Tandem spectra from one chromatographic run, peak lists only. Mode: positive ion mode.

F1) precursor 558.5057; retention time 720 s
"m/z","intensidad"
"420.9006","100"
"377.9624","64"
"389.1091","55"
"296.6938","52"
"555.5587","50"
"319.1408","47"
"403.8727","47"
"516.3286","47"
"226.9527","46"
"377.1468","46"
"339.1377","43"
"471.2278","43"
"497.1971","42"
"513.3469","42"
"354.8872","42"
"473.2581","42"
"555.4262","42"
"362.3581","40"
"555.3750","40"
"497.9160","39"
"122.1074","38"
"177.1097","38"
"484.2274","38"
"495.1232","38"
"431.1456","37"
"472.2200","37"
"533.6177","37"
"265.9594","36"

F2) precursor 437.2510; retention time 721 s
"m/z","intensidad"
"343.3051","100"
"289.7545","98"
"435.2167","95"
"404.1846","92"
"194.9456","88"
"362.6573","87"
"315.0667","80"
"400.1232","78"
"391.3295","75"
"339.1963","70"
"314.0787","67"
"367.2751","65"
"285.2814","62"
"338.1382","62"
"189.0055","60"
"301.2275","60"
"417.4099","60"

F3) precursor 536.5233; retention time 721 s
"m/z","intensidad"
"262.2530","100"
"518.4935","84"
"519.4998","47"
"263.2548","24"
"280.2632","11"
"500.4834","11"
"250.2525","11"
"264.2656","10"
"520.4966","8"
"226.9496","6"
"265.9722","5"
"407.3061","5"
"501.4778","5"
"281.2680","5"
"469.9399","4"
"262.1768","4"
"488.4842","4"
"223.0018","4"
"150.1908","4"
"309.9004","3"
"135.1215","3"
"519.6564","3"
"220.2031","3"
"258.2263","3"
"519.5607","3"
"251.2520","3"
"360.7200","3"
"449.7492","3"

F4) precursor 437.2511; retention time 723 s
"m/z","intensidad"
"435.2264","100"
"217.0954","47"
"165.0124","40"
"275.7688","40"
"429.4128","35"
"435.1694","31"
"235.1142","29"
"372.9476","29"
"338.7864","28"
"190.0026","27"
"240.1036","27"
"115.9417","25"
"434.2958","24"

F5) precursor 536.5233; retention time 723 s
"m/z","intensidad"
"262.2520","100"
"518.4975","73"
"519.4971","44"
"282.2822","26"
"264.2651","21"
"265.9652","18"
"226.9489","17"
"419.2577","13"
"520.5010","12"
"454.7676","12"
"119.0838","12"
"453.1781","11"
"278.0531","11"
"315.3178","11"
"464.3464","11"
"518.1978","11"
"534.7999","11"
"129.0741","11"
"243.0907","11"
"412.9270","10"
"194.0884","10"
"263.2144","10"
"321.1381","10"
"534.3109","10"
"336.9214","10"
"494.4731","10"
"500.2899","10"
"500.4968","10"

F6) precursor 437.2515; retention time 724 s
"m/z","intensidad"
"287.1492","100"
"345.8308","98"
"435.2820","95"
"411.3835","86"
"141.1278","83"
"315.0630","77"
"434.2076","75"
"173.0817","73"
"292.1671","73"
"303.1156","72"
"189.0738","70"
"300.1131","66"
"412.6758","64"
"273.0627","58"
"378.7013","58"
"405.6976","58"
"337.8088","56"

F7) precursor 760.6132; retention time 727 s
"m/z","intensidad"
"184.0739","100"
"756.5551","19"
"757.5468","17"
"185.0732","15"
"239.2341","8"
"758.4749","8"
"624.8489","8"
"758.6229","6"
"118.0675","6"
"142.9604","6"
"551.5087","6"
"757.4639","6"
"758.5682","6"
"180.7926","6"
"757.4046","6"
"165.0911","5"
"342.0154","5"
"758.0031","5"
"146.9857","5"
"504.3570","5"
"124.9995","5"
"167.1785","5"
"257.1114","5"
"503.3144","5"
"702.5360","5"
"183.1731","5"
"681.4927","5"
"526.2934","5"

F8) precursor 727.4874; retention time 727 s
"m/z","intensidad"
"725.4149","100"
"725.5394","95"
"184.0716","73"
"659.3791","68"
"140.0472","67"
"501.2990","66"
"519.7508","66"
"563.2736","66"
"723.6176","66"
"724.9595","66"
"595.3771","64"
"225.0501","60"
"657.3648","60"
"292.1871","59"
"700.3494","58"
"266.9623","57"
"309.1299","57"
"342.2878","57"
"411.3345","57"
"124.9195","56"
"329.0861","56"
"493.2249","56"
"680.4388","56"
"725.4559","53"
"289.8521","52"
"342.1222","52"
"680.5063","52"
"309.2069","51"

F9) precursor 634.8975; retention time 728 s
"m/z","intensidad"
"226.9517","100"
"362.9326","70"
"498.9078","62"
"430.9170","55"
"569.3187","42"
"609.4250","34"
"632.4935","34"
"496.9078","27"
"629.4880","26"
"158.9635","25"
"433.1547","24"
"449.1665","24"
"632.4417","24"
"632.7266","24"
"603.4186","23"
"327.2049","23"
"610.0784","23"
"363.9383","23"
"459.8887","22"
"563.8498","22"
"565.3247","22"
"435.2067","21"
"405.3645","21"
"410.3869","21"
"570.3121","21"
"617.4338","21"
"631.3102","21"
"631.3615","21"

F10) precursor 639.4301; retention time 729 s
"m/z","intensidad"
"637.3901","100"
"214.1158","96"
"569.3122","87"
"283.2616","70"
"570.3098","66"
"302.2430","56"
"637.8664","51"
"366.3669","49"
"209.0813","47"
"158.9756","46"
"559.0134","45"
"250.2734","43"
"592.2841","43"
"602.8616","43"
"129.0692","40"
"129.9839","40"
"412.2025","39"
"582.5154","39"
"636.4653","39"
"311.2919","38"
"255.2359","38"
"283.2013","38"
"374.3194","38"
"417.3644","38"
"122.8689","37"
"375.2052","37"
"524.9889","37"
"265.1775","36"

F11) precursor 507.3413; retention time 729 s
"m/z","intensidad"
"505.2933","100"
"437.2365","43"
"496.3226","42"
"179.1752","40"
"370.0093","39"
"505.4197","39"
"265.9686","37"
"307.3277","37"
"441.9604","35"
"488.4471","33"
"305.9690","32"
"311.2077","31"
"263.1953","30"
"423.3604","30"
"438.2323","30"
"467.3981","30"
"505.1099","30"
"467.1100","30"
"170.0887","29"
"186.0818","29"
"469.3307","29"
"462.3879","29"
"489.2873","29"
"221.1396","28"
"243.1210","28"
"305.1691","28"
"397.2226","27"
"497.2494","27"

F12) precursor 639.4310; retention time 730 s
"m/z","intensidad"
"569.3224","100"
"637.4093","71"
"275.0350","70"
"339.2864","70"
"133.0892","63"
"355.0738","56"
"490.3923","56"
"588.4072","56"
"149.1002","55"
"401.9389","52"
"430.9133","51"
"628.3801","50"
"302.2048","50"
"323.2081","49"
"553.3086","49"
"574.5814","48"
"158.9655","47"
"636.6183","47"
"613.5080","46"
"240.7753","45"
"330.2744","45"
"636.4752","45"
"262.1376","44"
"440.8568","44"
"156.0716","43"
"414.3337","43"
"487.9898","43"
"283.2596","43"

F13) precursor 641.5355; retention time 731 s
"m/z","intensidad"
"639.4067","100"
"628.6000","84"
"109.1005","30"
"396.1767","28"
"338.2950","27"
"264.2760","27"
"111.1003","26"
"323.3017","26"
"556.7299","25"
"624.5067","25"
"135.1237","24"
"154.9108","24"
"335.2647","24"
"600.6073","23"
"280.2995","23"
"401.8316","23"
"512.8123","23"
"380.0378","22"
"341.3132","22"
"95.0489","21"
"160.9786","21"
"243.2483","21"
"364.2839","21"
"552.0877","21"
"314.2722","21"
"489.8906","21"
"639.0234","21"
"313.2814","20"

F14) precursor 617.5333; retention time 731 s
"m/z","intensidad"
"615.4918","100"
"262.2475","25"
"337.2733","16"
"341.3052","16"
"436.9435","16"
"402.2464","15"
"430.9178","15"
"547.7071","14"
"362.9144","14"
"476.4265","13"
"531.4407","13"
"532.3584","13"
"557.8994","13"
"241.1862","13"
"459.9060","13"
"615.2878","13"
"107.0879","12"
"261.2206","12"
"363.2897","12"
"497.5735","12"
"289.2463","11"
"469.3573","11"
"263.1341","11"
"381.3032","11"
"439.8718","11"
"553.8093","11"
"470.2845","11"
"515.6996","11"

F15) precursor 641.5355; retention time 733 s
"m/z","intensidad"
"639.4066","100"
"628.6009","54"
"638.5255","29"
"341.3102","22"
"638.7819","21"
"418.1822","21"
"533.7918","21"
"576.2572","21"
"313.2680","20"
"320.8701","19"
"565.3016","19"
"209.0470","19"
"294.9314","19"
"623.7864","19"
"627.8973","19"
"263.2537","18"
"452.3687","18"
"562.4624","18"
"418.9962","17"
"266.9658","17"
"361.2717","17"
"500.3779","17"
"228.7453","17"
"557.0072","17"
"245.2290","16"
"430.9056","16"
"537.4614","16"
"548.3455","16"

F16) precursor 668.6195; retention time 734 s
"m/z","intensidad"
"665.5738","100"
"666.5718","89"
"666.4323","68"
"665.4674","63"
"658.6435","55"
"599.3642","45"
"206.1173","43"
"135.1166","42"
"592.3095","42"
"608.2614","42"
"532.8952","39"
"226.9552","38"
"283.2816","37"
"316.0697","37"
"315.1437","36"
"319.2183","34"
"169.0847","33"
"643.5818","33"
"661.0096","32"
"111.1191","31"
"273.2464","31"
"370.3537","31"
"599.4178","31"
"369.3461","30"
"666.9459","30"
"535.9444","29"
"617.8422","29"
"625.3019","29"

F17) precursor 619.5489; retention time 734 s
"m/z","intensidad"
"617.5084","100"
"262.2514","27"
"616.4991","18"
"250.2545","16"
"248.1628","12"
"159.1198","12"
"195.0563","10"
"601.5405","10"
"280.2627","10"
"615.7028","10"
"97.0649","9"
"226.9569","9"
"617.4143","9"
"176.0783","9"
"361.2744","9"
"562.3862","9"
"313.2734","8"
"363.2850","8"
"223.1737","8"
"131.0909","8"
"457.2642","8"
"491.3841","8"
"135.1120","8"
"228.9436","8"
"268.2999","8"
"340.3617","8"
"362.2664","8"
"105.0736","8"

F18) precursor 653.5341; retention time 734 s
"m/z","intensidad"
"650.5180","100"
"231.0707","36"
"361.6835","33"
"649.5259","31"
"185.1223","30"
"461.6865","29"
"283.0071","28"
"619.5543","27"
"167.0781","26"
"263.2565","26"
"273.1083","26"
"309.1788","25"
"283.2615","24"
"287.2533","24"
"339.2798","23"
"584.1874","23"
"226.9523","23"
"278.1086","22"
"650.2764","22"
"119.0856","21"
"255.1596","21"
"311.2321","21"
"519.4831","21"
"650.5768","21"
"313.2747","20"
"623.6067","20"
"137.0429","20"
"369.3475","20"

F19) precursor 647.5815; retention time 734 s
"m/z","intensidad"
"262.2534","100"
"628.6057","46"
"645.5408","36"
"629.6002","27"
"263.2527","23"
"644.5265","20"
"264.2669","15"
"280.2625","14"
"611.5964","13"
"630.6083","12"
"250.2585","12"
"226.9514","11"
"265.2685","8"
"234.7475","8"
"281.2655","8"
"251.2525","7"
"134.1079","7"
"477.6732","6"
"361.2674","6"
"283.2834","6"
"368.3922","6"
"645.3869","6"
"268.2054","6"
"284.2837","6"
"445.3755","6"
"403.9917","6"
"462.1996","5"
"627.5177","5"

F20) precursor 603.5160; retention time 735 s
"m/z","intensidad"
"601.4462","100"
"486.3607","61"
"361.2674","52"
"277.2202","32"
"243.2357","31"
"600.0024","31"
"265.9727","29"
"361.1918","28"
"601.3481","28"
"389.3398","27"
"405.3724","26"
"558.4066","26"
"262.2600","25"
"158.9680","25"
"226.9612","25"
"165.1601","24"
"197.9763","24"
"200.1460","23"
"294.0604","23"
"304.9918","23"
"463.2224","23"
"336.2816","22"
"401.9406","22"
"508.1193","22"
"601.5063","22"
"469.9211","21"
"600.5032","21"
"210.9899","21"

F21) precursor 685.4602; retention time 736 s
"m/z","intensidad"
"683.4327","100"
"682.5162","8"
"226.9513","7"
"270.1639","7"
"331.2007","7"
"146.9774","7"
"639.0828","7"
"243.1117","6"
"333.1188","6"
"341.0231","6"
"683.5839","6"
"359.2473","6"
"544.3364","6"
"147.0642","6"
"429.1064","6"
"177.1597","6"
"454.0326","6"
"373.1463","6"
"513.1905","6"
"551.3257","6"
"227.1351","5"
"268.3065","5"
"405.3004","5"
"435.2108","5"
"682.4226","5"
"221.0834","5"
"535.4518","5"
"614.3412","5"

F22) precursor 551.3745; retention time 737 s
"m/z","intensidad"
"425.2171","100"
"173.1002","63"
"179.1035","63"
"481.2607","62"
"430.9262","61"
"451.2226","59"
"549.2076","57"
"176.1049","56"
"257.0998","54"
"278.2218","54"
"270.2753","53"
"548.3478","48"
"548.8533","48"
"535.3419","47"
"265.9645","46"
"549.4633","46"
"549.3008","44"
"425.2581","43"
"493.4994","43"
"499.4438","43"
"289.2904","42"
"309.1022","42"
"477.2781","42"
"549.4015","42"
"226.9494","40"
"170.0902","39"
"243.2112","39"
"271.1493","39"

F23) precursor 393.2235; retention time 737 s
"m/z","intensidad"
"391.1262","100"
"311.0851","74"
"238.8993","59"
"390.1801","55"
"391.0988","54"
"368.3812","53"
"391.2831","53"
"351.1564","52"
"256.0695","51"
"358.6709","50"
"391.1910","50"
"269.7163","48"
"282.9605","47"
"142.0486","45"
"359.2401","44"
"242.7553","43"
"265.9623","43"
"295.1740","42"
"370.0747","41"
"226.9494","40"
"265.8617","40"
"390.2829","40"
"133.0917","39"
"243.1243","39"
"325.0512","39"
"119.0662","38"
"151.1113","36"
"210.2222","35"

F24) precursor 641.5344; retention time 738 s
"m/z","intensidad"
"639.4073","100"
"639.4883","22"
"375.2012","7"
"577.4871","7"
"366.3751","7"
"639.8928","7"
"352.1969","7"
"639.5451","7"
"329.2448","7"
"121.1527","6"
"570.3174","6"
"441.7553","6"
"380.4255","6"
"639.9266","6"
"177.1120","6"
"449.2718","6"
"135.0033","6"
"97.0963","6"
"226.9480","6"
"416.2555","6"
"518.3275","6"
"427.1922","5"
"536.5110","5"
"171.0565","5"
"565.7456","5"
"630.6264","5"
"638.5671","5"
"379.0221","5"

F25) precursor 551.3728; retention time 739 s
"m/z","intensidad"
"481.2561","100"
"186.0865","89"
"287.1504","82"
"482.2720","67"
"549.3558","66"
"327.1364","65"
"429.4155","59"
"101.0426","56"
"305.9759","55"
"395.2147","55"
"496.0654","55"
"303.1428","53"
"343.2048","53"
"505.4768","53"
"339.1699","52"
"425.1990","52"
"540.8375","52"
"203.0640","51"
"125.0218","50"
"525.3444","49"
"127.0385","48"
"156.0791","48"
"173.0738","48"
"215.0871","48"
"264.2776","48"
"284.2980","48"
"387.1837","48"
"445.0732","48"

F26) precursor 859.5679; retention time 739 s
"m/z","intensidad"
"791.4786","100"
"855.7864","50"
"856.7062","50"
"793.6007","36"
"129.9862","34"
"199.1312","34"
"430.9298","32"
"789.5989","32"
"584.5000","32"
"790.6357","31"
"592.5309","30"
"677.5480","30"
"783.5919","30"
"187.1253","30"
"675.5330","30"
"857.5974","30"
"217.1138","29"
"698.4709","29"
"362.9209","28"
"358.3240","28"
"569.3049","28"
"511.2093","27"
"808.5783","27"
"824.0305","27"
"177.9364","27"
"146.9813","26"
"226.9481","26"
"463.2138","25"

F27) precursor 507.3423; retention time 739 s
"m/z","intensidad"
"505.1801","100"
"437.2356","88"
"505.2935","81"
"505.3263","57"
"441.2985","56"
"210.1094","50"
"298.1788","50"
"417.2302","48"
"474.7774","48"
"505.4026","46"
"226.9531","46"
"449.2507","46"
"463.2224","46"
"421.2243","45"
"158.1063","43"
"208.0469","43"
"365.2716","43"
"165.0170","42"
"504.3286","42"
"296.1931","41"
"324.6655","41"
"304.9823","40"
"373.0079","40"
"353.1645","39"
"120.9710","38"
"266.0918","37"
"447.9150","37"
"496.3225","37"

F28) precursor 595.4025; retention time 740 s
"m/z","intensidad"
"593.3766","100"
"525.2906","80"
"393.2987","77"
"593.4817","76"
"526.2823","67"
"593.3295","59"
"302.2497","59"
"547.4923","48"
"199.1003","47"
"593.5385","46"
"425.2206","45"
"171.0617","44"
"301.1094","42"
"473.3608","42"
"513.2263","42"
"214.1252","41"
"109.1066","41"
"215.0870","40"
"406.3181","40"
"547.2621","39"
"425.2944","37"
"165.0885","37"
"561.8388","37"
"230.1085","36"
"491.7456","36"
"445.2578","35"
"183.1165","34"
"265.9554","34"

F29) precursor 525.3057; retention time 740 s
"m/z","intensidad"
"184.0725","100"
"523.2909","98"
"522.2782","71"
"523.5881","71"
"232.1364","58"
"523.4490","56"
"497.2380","55"
"447.2204","52"
"287.2363","51"
"200.0953","50"
"461.7462","50"
"296.2717","48"
"505.2799","47"
"304.2868","46"
"490.3261","46"
"324.9450","43"
"480.0500","43"
"483.3510","43"
"328.2383","42"
"451.3022","42"
"476.2305","42"
"505.3246","42"
"171.0903","41"
"273.0556","41"
"437.2300","41"
"250.2481","40"
"273.1871","40"
"300.2849","40"

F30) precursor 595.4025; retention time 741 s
"m/z","intensidad"
"525.2870","100"
"593.3994","65"
"593.4890","56"
"181.1488","47"
"526.2894","46"
"550.9575","41"
"241.0629","41"
"592.4428","40"
"593.3215","40"
"187.1556","39"
"283.1180","39"
"303.2472","39"
"592.5706","39"
"109.0985","38"
"289.0909","37"
"529.2191","37"
"546.5116","37"
"445.3258","35"
"536.2677","35"
"555.4509","35"
"199.0866","33"
"294.2451","33"
"302.2502","33"
"592.5319","33"
"496.4341","32"
"527.4609","31"
"593.3630","31"
"315.1874","31"

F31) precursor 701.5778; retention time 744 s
"m/z","intensidad"
"430.9121","100"
"362.9215","55"
"226.9527","46"
"699.3844","42"
"498.9126","38"
"697.4437","33"
"392.9326","32"
"242.9352","30"
"170.1525","30"
"391.9079","29"
"158.9648","28"
"262.1444","28"
"455.2803","26"
"646.3161","26"
"676.8739","26"
"570.2318","25"
"152.0764","25"
"699.1450","25"
"484.8270","24"
"639.4207","24"
"164.9201","24"
"311.1273","24"
"283.1849","23"
"531.2989","23"
"641.6260","23"
"184.0684","23"
"607.3892","23"
"698.4300","23"

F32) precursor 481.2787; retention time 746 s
"m/z","intensidad"
"441.2966","100"
"349.1831","47"
"122.1028","46"
"243.1242","45"
"479.2401","41"
"341.1699","39"
"294.1800","37"
"193.1246","35"
"231.0195","35"
"414.2206","35"
"394.4481","33"
"442.2899","33"
"413.2454","32"
"442.9272","32"
"414.2611","31"
"195.1342","31"
"224.0604","31"
"465.4391","31"
"479.3424","30"
"479.7585","30"
"197.0537","30"
"125.1442","28"
"385.0183","28"
"217.1114","28"
"468.6895","28"
"465.2459","27"
"443.3041","26"
"479.1574","26"

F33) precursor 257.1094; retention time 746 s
"m/z","intensidad"
"252.1465","100"
"255.1788","84"
"214.1196","79"
"185.0439","77"
"255.1121","77"
"109.0693","74"
"179.1487","74"
"187.0520","69"
"167.0834","64"

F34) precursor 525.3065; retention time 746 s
"m/z","intensidad"
"506.4944","100"
"250.2522","98"
"507.4950","56"
"184.0747","40"
"238.2534","36"
"251.2536","26"
"268.2627","20"
"523.2748","17"
"523.2422","16"
"311.2148","16"
"522.2713","15"
"184.0251","14"
"488.4892","14"
"273.0953","13"
"218.8204","13"
"491.5079","13"
"177.1068","12"
"282.2748","12"
"427.5133","12"
"477.4886","12"
"505.4369","12"
"243.2514","12"
"470.9318","12"
"337.2749","11"
"522.3647","11"
"307.3383","11"
"266.2835","10"
"439.1628","10"

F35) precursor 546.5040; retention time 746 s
"m/z","intensidad"
"481.2519","100"
"544.3852","78"
"543.4156","61"
"544.3229","60"
"377.1501","59"
"544.2485","55"
"512.8020","54"
"457.9795","53"
"122.0742","51"
"239.0837","51"
"513.4927","51"
"306.2824","49"
"477.2692","47"
"398.0320","46"
"544.8381","46"
"192.8261","45"
"463.0686","45"
"195.1231","45"
"228.0176","45"
"375.3402","45"
"482.2689","45"
"483.0541","45"
"261.1467","44"
"355.0554","43"
"440.2558","43"
"543.3598","43"
"333.2497","42"
"345.0023","42"

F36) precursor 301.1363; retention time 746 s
"m/z","intensidad"
"220.9534","100"
"298.2512","98"
"126.0517","96"
"235.0526","96"
"299.1864","96"
"133.0894","90"
"284.1899","87"
"140.1415","85"
"287.0984","83"
"210.9265","81"
"282.2748","79"
"243.1211","77"
"299.2164","75"
"195.9438","71"

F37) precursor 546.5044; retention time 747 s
"m/z","intensidad"
"544.3428","100"
"481.2584","97"
"544.8240","58"
"409.6738","55"
"328.2205","50"
"544.3915","49"
"456.2609","48"
"503.3234","48"
"327.1329","47"
"481.1101","47"
"413.2574","44"
"482.2618","44"
"528.4727","44"
"544.5407","44"
"184.0736","43"
"405.0922","43"
"499.3989","43"
"326.3022","42"
"477.2690","42"
"480.9618","42"
"305.1518","41"
"232.0880","40"
"485.2339","40"
"417.8238","38"
"543.2747","38"
"544.1230","38"
"494.6841","37"
"296.3267","36"

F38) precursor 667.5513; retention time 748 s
"m/z","intensidad"
"665.5474","100"
"665.4395","49"
"339.3203","47"
"664.3951","46"
"148.8793","44"
"246.9828","42"
"422.2927","38"
"339.2858","36"
"587.3366","34"
"663.4775","34"
"604.6166","34"
"227.2521","33"
"378.0932","33"
"604.1617","33"
"651.9518","33"
"467.7982","32"
"226.9456","32"
"664.4460","32"
"108.0804","31"
"415.3996","30"
"309.2874","30"
"338.1595","30"
"402.9608","30"
"618.4409","29"
"652.3989","29"
"230.9257","26"
"622.4250","26"
"310.2258","26"

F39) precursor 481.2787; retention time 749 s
"m/z","intensidad"
"441.2922","100"
"314.1700","82"
"311.1974","72"
"479.2577","69"
"436.9394","66"
"479.3056","64"
"261.1275","63"
"135.1168","61"
"314.7592","58"
"141.0923","57"
"320.2574","55"
"461.1015","54"
"141.1277","53"
"283.1714","52"
"275.1607","51"
"338.2732","51"
"444.7925","51"
"169.0901","49"
"214.1137","49"
"392.6840","49"
"446.7794","48"
"479.2258","48"
"313.2961","46"
"349.1907","46"
"149.0226","45"
"411.1371","43"
"442.2953","43"
"140.9765","42"

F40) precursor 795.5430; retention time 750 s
"m/z","intensidad"
"184.0742","100"
"337.2735","91"
"339.2883","77"
"459.2493","71"
"146.9820","30"
"340.2940","29"
"792.4890","24"
"460.2486","23"
"791.4836","23"
"120.9653","21"
"458.2407","20"
"361.2718","18"
"338.2832","16"
"457.2326","15"
"195.0042","15"
"359.2537","14"
"793.4997","14"
"591.5363","12"
"462.2436","12"
"435.1829","11"
"441.2376","11"
"793.5904","10"
"626.5380","10"
"135.1355","10"
"185.0768","10"
"488.8881","10"
"792.5891","9"
"245.2262","9"

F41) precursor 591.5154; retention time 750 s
"m/z","intensidad"
"525.2868","100"
"589.4399","84"
"493.3890","70"
"589.3282","50"
"589.3875","49"
"588.8095","44"
"173.0769","43"
"185.1688","43"
"416.4514","43"
"523.2822","41"
"165.0941","40"
"289.1285","40"
"167.0400","39"
"223.1030","39"
"526.4545","39"
"526.2990","38"
"589.5247","38"
"188.9345","37"
"415.2830","36"
"111.0439","35"
"429.3837","35"
"547.2683","35"
"335.2654","34"
"419.2263","34"
"570.5414","34"
"573.3956","34"
"494.3965","33"
"589.2788","33"

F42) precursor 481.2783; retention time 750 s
"m/z","intensidad"
"441.2968","100"
"255.1412","43"
"226.2251","40"
"437.3145","38"
"434.3449","36"
"395.1312","36"
"450.9529","36"
"437.2230","35"
"442.1288","35"
"444.2983","34"
"436.1961","34"
"331.2125","32"
"205.1080","30"
"442.2950","30"
"423.5088","29"
"479.2324","29"
"309.1692","28"
"326.3785","27"
"152.8184","26"
"195.0985","26"
"476.2885","25"
"401.8284","24"
"478.2573","24"
"358.0802","24"
"432.0923","24"
"463.3864","24"
"226.9468","23"
"343.0362","22"

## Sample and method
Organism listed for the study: Homo sapiens
Instrument: maXis
Preparation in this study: Samples extracted with ethyl acetate or methanol; analysed by LC-MS/MS on a maXis qTOF instrument.
Clinical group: cystic fibrosis
Extract: ethyl acetate
Title: Lung cysticFibrosis tandemMS
